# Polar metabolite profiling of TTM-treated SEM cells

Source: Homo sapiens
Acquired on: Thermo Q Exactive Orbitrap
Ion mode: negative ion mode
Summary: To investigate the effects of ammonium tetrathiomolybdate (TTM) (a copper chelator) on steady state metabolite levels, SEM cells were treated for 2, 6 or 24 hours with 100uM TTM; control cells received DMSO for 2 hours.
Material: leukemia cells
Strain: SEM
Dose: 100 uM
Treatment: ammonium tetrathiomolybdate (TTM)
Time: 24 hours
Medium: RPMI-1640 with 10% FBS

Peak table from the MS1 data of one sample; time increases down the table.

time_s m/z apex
602 164.063 3.8e5
602 390.104 3.2e5
602 347.043 3.0e5
602 268.046 2.9e5
602 285.061 2.9e5
602 441.088 2.4e5
602 391.052 2.3e5
602 339.035 2.2e5
603 264.072 3.5e6
603 165.059 2.9e6
603 287.040 2.0e6
603 256.046 1.4e6
603 219.014 1.1e6
603 303.072 8.3e5
603 228.015 7.1e5
603 166.060 6.8e5
603 163.016 4.9e5
603 202.072 3.6e5
603 378.065 3.2e5
603 404.083 3.0e5
603 418.099 2.2e5
603 383.083 2.1e5
604 228.051 3.3e6
604 303.035 1.3e6
604 346.078 7.0e5
604 73.029 6.6e5
604 351.102 6.4e5
604 425.094 4.1e5
604 361.017 3.7e5
604 435.094 3.4e5
604 375.092 3.4e5
604 203.067 2.5e5
604 416.083 2.3e5
604 461.093 2.2e5
604 394.099 2.1e5
605 336.074 1.5e6
605 359.062 8.3e5
605 337.058 5.7e5
605 335.078 4.1e5
605 392.083 4.1e5
